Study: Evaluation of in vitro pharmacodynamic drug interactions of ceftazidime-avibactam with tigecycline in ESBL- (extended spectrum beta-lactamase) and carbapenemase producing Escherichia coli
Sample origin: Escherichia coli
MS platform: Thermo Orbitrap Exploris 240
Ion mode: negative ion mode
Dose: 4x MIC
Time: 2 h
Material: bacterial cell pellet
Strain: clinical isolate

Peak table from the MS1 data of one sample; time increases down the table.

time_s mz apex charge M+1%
377 236.0608 4.7e5 - -
377 153.0545 4.1e5 - -
377 331.1048 2.4e5 - -
377 296.0694 1.9e5 - -
377 179.0383 1.2e5 - -
377 285.9055 9.1e4 - -
378 61.0183 2.0e6 - -
378 194.8779 9.1e4 - -
378 218.1036 9.7e5 1 10
378 281.0993 4.0e5 1 12
378 255.0093 9.0e4 - -
379 353.9679 1.2e5 - -
379 89.0245 1.7e6 - -
379 137.1047 9.2e5 - -
379 73.0296 4.9e5 - -
381 61.0182 2.1e6 - -
384 89.0245 1.8e6 - -
385 61.0182 2.1e6 - -
388 141.0171 1.7e6 - -
388 171.8344 5.2e5 - -
388 179.0383 1.1e5 - -
389 137.1047 7.3e5 - -
389 136.8633 4.7e5 - -
389 203.8452 1.0e5 - -
389 199.8494 9.2e5 1 15
390 61.0181 2.1e6 - -
390 176.8263 6.8e5 - -
391 156.9911 5.5e5 - -
391 170.8292 8.7e4 - -
392 173.8314 5.0e5 - -
392 328.0456 1.3e5 1 13
393 221.8007 7.1e5 - -
394 132.8680 1.7e6 - -
394 137.1047 6.0e5 - -
394 160.0617 1.2e5 - -
394 173.8314 4.7e5 1 2
394 136.8633 4.4e5 - -
394 227.7938 1.2e5 - -
395 223.7985 8.6e5 - -
395 225.7960 4.5e5 - -
396 61.0181 1.9e6 - -
396 109.0409 1.1e5 - -
396 89.0245 1.4e6 - -
397 73.0296 5.5e5 - -
398 245.8451 8.4e4 - -
398 73.0296 5.6e5 - -
399 121.0886 3.6e5 - -
399 200.8505 8.6e4 - -
400 73.0296 5.9e5 - -
401 106.0412 2.8e5 - -
401 89.0245 1.2e6 - -
403 136.8633 4.9e5 - -
403 179.0383 1.0e5 - -
403 116.0718 3.5e5 - -
404 288.1931 9.2e5 1 13
404 228.1719 1.2e5 1 15
404 274.1774 9.1e4 - -
405 264.1486 5.6e5 1 12
405 291.1676 3.4e5 1 12
406 134.8948 3.7e5 - -
407 132.8680 2.0e6 - -
408 61.0182 2.0e6 - -
408 116.0718 2.0e6 - -
408 73.0296 6.7e5 - -
409 213.1247 2.9e5 1 12
409 120.0853 2.7e5 - -
409 179.0383 1.1e5 - -
410 121.0297 3.8e5 1 7
411 165.0195 1.9e6 1 8
411 136.8633 4.4e5 - -
412 356.1721 1.3e5 - -
412 198.0749 9.6e4 - -
413 132.8680 1.7e6 - -
413 73.0296 7.2e5 - -
413 256.9525 9.9e4 - -
414 254.9555 8.5e4 - -
414 61.0182 2.0e6 - -
414 136.8633 4.3e5 - -
414 173.8314 2.6e5 - -
414 219.0656 1.4e5 - -
414 135.8949 1.0e5 - -
415 116.9287 1.3e5 - -
416 120.0853 4.9e5 - -
416 83.0252 4.1e5 - -
416 106.0412 3.4e5 - -
416 136.8918 3.2e5 - -
416 203.0917 3.1e5 - -
416 65.0146 2.8e5 - -
416 73.0296 6.8e5 - -
416 143.0352 1.2e5 - -
417 134.8948 1.0e6 - -
417 194.9060 1.9e5 - -
419 132.8680 1.9e6 - -
419 209.9492 3.9e5 1 14
419 119.9472 1.4e5 - -
419 167.8369 9.1e5 - -
419 169.8339 8.7e5 - -
419 136.8633 4.9e5 - -
419 171.8320 3.4e5 - -
419 165.8376 2.0e5 - -
419 163.8406 2.0e5 - -
420 134.8950 4.5e5 - -
421 89.0245 1.1e6 - -
421 208.9348 3.9e5 - -
421 171.0665 3.4e5 1 11
421 286.9122 2.8e5 - -
421 210.9318 1.7e5 - -
421 232.9249 1.6e5 - -
421 172.9581 1.4e5 - -
421 313.9312 1.3e5 1 21
421 103.0402 1.3e5 - -
421 235.9538 1.1e5 - -
421 288.9091 1.3e5 - -
421 250.9818 1.2e5 - -
422 190.8595 1.1e5 - -
422 155.8744 9.9e4 - -
423 89.0245 9.2e5 - -
423 114.0562 4.5e5 - -
423 127.0014 2.2e5 - -
424 61.0183 2.0e6 - -
424 106.0412 3.6e5 - -
424 65.0146 2.4e5 - -
425 180.9237 2.6e5 - -
426 136.8633 5.2e5 - -
426 114.0562 2.0e6 - -
426 197.8523 1.4e6 - -
427 119.0729 1.9e6 - -
427 156.9911 7.2e5 - -
427 179.0383 1.2e5 - -
427 182.9217 1.1e5 - -
428 89.0245 9.3e5 - -
428 187.0100 1.4e5 - -
429 136.8633 5.3e5 - -
431 258.9326 1.9e5 - -
431 61.0182 2.0e6 - -
432 254.9368 1.1e6 1 6
432 244.9654 3.0e5 - -
433 249.9200 1.2e6 1 6
433 247.9230 9.8e5 1 5
433 146.9661 7.2e5 - -
433 173.8314 5.6e5 - -
433 242.9666 4.3e5 - -
433 253.9158 2.3e5 - -
433 196.0593 1.6e5 - -
433 261.0845 1.1e5 1 23
433 212.0332 9.7e4 - -
433 283.0287 8.6e4 - -
433 252.9398 9.0e5 - -
433 201.8483 2.8e5 - -
433 202.0291 1.5e5 - -
433 194.8778 1.3e5 - -
433 256.0678 1.2e5 - -
434 201.0760 1.6e5 - -
434 118.0696 1.6e5 - -
434 192.8808 1.2e5 - -
434 127.8975 9.2e4 - -
434 158.9892 8.9e4 - -
435 240.9698 7.5e5 - -
435 136.8633 5.8e5 - -
435 235.9738 4.3e5 1 8
435 287.9944 9.2e4 - -
436 197.8523 1.7e6 1 7
436 137.1047 4.6e5 - -
436 61.0181 2.1e6 - -
436 195.8554 1.5e6 - -
436 195.8101 2.1e5 - -
436 229.0831 1.6e5 1 11
436 231.9786 1.4e5 - -
436 247.9438 1.2e5 - -
436 130.0875 1.1e5 - -
436 242.9270 1.1e5 - -
437 156.9910 9.3e5 - -
437 125.9004 2.6e5 - -
438 217.0032 1.1e6 1 8
438 123.9022 6.6e5 - -
438 234.9759 4.2e5 1 7
438 365.8959 3.3e5 - -
438 367.8929 2.9e5 - -
438 189.8582 1.8e5 - -
438 369.8900 8.7e4 - -
438 173.8313 1.2e6 - -
438 155.0019 3.2e5 - -
438 297.8692 1.9e5 - -
438 125.8992 1.9e5 - -
438 138.8603 1.7e5 - -
439 201.8022 1.1e6 - -
439 136.8633 9.8e5 - -
439 193.8157 6.5e5 - -
439 187.8612 2.7e5 - -
439 169.8337 2.7e5 - -
439 232.9755 1.3e5 - -
439 61.0183 2.1e6 - -
439 134.8651 2.0e6 - -
439 153.8688 1.2e6 - -
439 155.8658 7.0e5 - -
439 172.8255 1.3e5 - -
439 156.8660 1.1e5 - -
439 218.9223 1.1e5 - -
439 166.8333 1.1e5 - -
439 190.8594 9.4e4 - -
439 175.8398 9.1e4 - -
440 61.0182 2.2e6 - -
440 141.0172 1.7e6 - -
440 119.0731 1.5e6 - -
440 175.8284 6.0e5 - -
440 154.8690 1.3e5 - -
440 172.8612 1.1e5 - -
440 172.7988 9.0e4 - -
440 157.8629 8.8e4 - -
441 174.8272 1.7e6 - -
441 259.8163 7.7e5 - -
441 261.8925 3.6e5 - -
441 189.8616 3.5e5 - -
441 178.8232 3.0e5 - -
441 263.8896 2.7e5 - -
441 299.8663 2.0e5 - -
441 258.8190 2.0e5 - -
441 191.8586 1.9e5 - -
441 171.8321 1.9e5 - -
441 216.9252 1.3e5 - -
441 172.8621 1.0e5 - -
441 172.8007 1.0e5 - -
441 178.8266 8.5e4 - -
441 61.0182 2.0e6 - -
441 219.8455 3.1e5 - -
441 256.8220 2.0e5 - -
441 221.8425 1.9e5 - -
441 253.8269 1.8e5 - -
442 134.8948 1.5e6 - -
442 186.9248 2.0e5 - -
442 191.8590 1.1e5 - -
443 179.9557 1.3e5 - -
443 157.0257 1.0e5 - -
443 61.0183 2.0e6 - -
443 159.9057 6.4e5 1 11
443 168.8326 6.3e5 - -
443 129.8931 2.7e5 - -
443 170.8296 2.5e5 - -
443 135.8950 2.1e5 - -
444 154.0578 3.8e5 - -
445 144.8699 1.1e5 - -
446 152.9368 2.5e5 1 17
446 166.8352 1.2e6 - -
446 161.8425 1.0e6 - -
446 146.8669 1.5e5 - -
446 180.8596 8.7e4 - -
447 134.8948 1.4e6 - -
447 159.8454 9.1e5 - -
447 172.9580 6.2e5 - -
448 92.9281 1.3e6 - -
448 209.9343 2.9e5 1 21
448 257.9249 1.7e5 - -
448 287.9116 1.1e5 - -
448 130.9574 9.8e4 - -
448 60.0173 1.9e6 - -
448 330.9191 1.2e6 1 24
448 312.9085 8.9e5 - -
448 276.9317 5.2e5 - -
448 170.8392 1.5e5 - -
448 259.9208 1.2e5 - -
448 253.9418 1.0e5 - -
448 440.9925 9.7e4 - -
448 299.9719 9.4e4 - -
449 61.0182 1.5e6 - -
449 167.8346 1.3e6 - -
449 210.9318 1.2e6 - -
449 250.9817 8.7e5 - -
449 252.9787 3.8e5 - -
449 278.9751 3.6e5 - -
449 220.9711 3.0e5 - -
449 277.9779 1.6e5 - -
449 92.9281 1.3e6 - -
449 172.9580 7.4e5 - -
449 136.8633 6.4e5 - -
449 300.9682 3.7e5 - -
449 275.9817 2.5e5 - -
449 254.9387 2.2e5 - -
449 166.9840 1.8e5 - -
449 199.9540 1.4e5 - -
449 243.0276 1.1e5 - -
449 434.8931 9.0e4 - -
450 198.9545 1.4e6 - -
450 276.9780 1.1e6 - -
450 258.9211 7.2e5 - -
450 332.9162 5.2e5 1 19
450 282.0067 5.0e5 - -
450 314.9056 4.0e5 1 18
450 197.9581 3.6e5 - -
450 329.9229 3.2e5 - -
450 288.9091 2.7e5 - -
450 313.9086 2.2e5 - -
450 154.9476 2.1e5 - -
450 336.8988 2.0e5 1 30
450 251.9453 1.7e5 - -
450 174.9644 1.7e5 - -
450 241.0014 1.4e5 - -
450 265.0378 1.4e5 - -
450 380.9058 1.3e5 - -
450 211.9315 1.2e5 - -
450 197.0569 1.0e5 - -
450 302.9281 1.0e5 - -
450 217.0486 9.9e4 - -
450 440.8727 9.6e4 - -
450 253.1447 9.6e4 - -
450 236.9281 9.5e4 - -
450 404.9424 9.3e4 - -
450 212.9287 9.2e4 - -
450 306.0767 9.1e4 - -
450 166.0545 8.8e4 - -
451 313.9601 4.6e5 - -
451 329.1528 2.8e5 - -
451 241.0306 2.7e5 - -
451 234.9312 2.2e5 - -
451 133.0522 1.8e5 - -
451 175.0014 1.5e5 - -
451 284.0040 1.4e5 - -
451 222.9682 1.4e5 - -
451 280.9380 1.1e5 - -
451 317.9781 8.5e4 - -
451 134.8948 1.3e6 - -
451 180.0668 9.2e5 1 12
451 215.0330 3.4e5 1 14
451 173.0044 3.3e5 - -
451 319.9541 2.3e5 - -
451 294.1794 2.2e5 - -
451 319.0079 1.5e5 - -
452 314.9579 8.9e5 - -
452 222.0636 8.7e5 1 6
452 316.9549 5.5e5 - -
452 185.0836 5.5e5 - -
452 315.9565 3.6e5 - -
452 260.0194 3.5e5 - -
452 321.9509 3.4e5 - -
452 311.9122 2.5e5 - -
452 323.9486 1.8e5 - -
452 262.0166 1.6e5 - -
452 222.9909 1.4e5 - -
452 300.0409 1.3e5 - -
452 318.9518 1.2e5 - -
452 236.1055 1.2e5 - -
452 328.1688 1.2e5 - -
452 368.0383 1.2e5 - -
452 246.0425 9.8e4 - -
452 310.9626 8.7e4 - -
453 280.0096 6.5e5 1 14
453 199.0458 2.9e5 - -
453 244.0455 2.4e5 - -
453 185.0569 2.1e5 - -
453 196.9945 1.8e5 - -
453 317.9527 1.8e5 - -
453 169.0604 1.7e5 - -
453 275.9353 1.4e5 - -
453 268.9015 1.2e5 - -
453 431.1273 1.1e5 - -
453 200.9513 1.1e5 - -
453 203.1039 9.9e4 - -
453 331.1498 9.5e4 - -
453 229.0831 1.6e6 1 10
453 133.0523 8.5e5 - -
453 252.9418 5.7e5 - -
453 231.0720 1.1e5 - -
453 154.0607 8.5e4 - -
454 168.8344 2.0e5 - -
454 96.9222 1.5e5 - -
454 94.9252 8.7e5 - -
454 168.9143 1.2e5 - -
454 250.9453 1.1e5 - -
454 131.0352 1.1e5 - -
454 70.9462 1.0e5 - -
454 187.0977 9.7e4 - -
454 72.9432 9.4e4 - -
456 117.0195 9.7e5 1 4
456 277.9315 9.1e4 - -
456 89.0245 1.1e6 - -
457 232.9248 4.8e5 - -
457 154.9339 1.8e5 - -
458 61.0182 1.4e6 - -
458 156.0435 8.9e5 - -
458 224.0405 4.5e5 - -
458 217.0199 1.3e5 - -
458 302.0179 1.2e5 - -
458 223.0441 1.2e5 - -
458 168.8414 9.6e4 - -
458 174.9644 9.0e4 - -
458 286.9121 5.9e5 - -
458 133.8872 8.9e4 - -
458 364.8899 8.8e4 - -
459 134.8948 1.5e6 - -
459 136.8634 6.9e5 - -
459 269.2124 2.4e5 - -
459 249.1265 1.6e5 - -
459 60.0173 2.2e6 - -
459 156.0435 2.0e6 1 4
459 166.8352 1.2e6 - -
460 134.8948 1.5e6 - -
460 173.8314 1.2e6 1 2
460 158.8470 5.3e5 - -
460 234.9760 1.7e5 - -
461 170.0920 5.9e5 - -
461 219.8455 3.0e5 - -
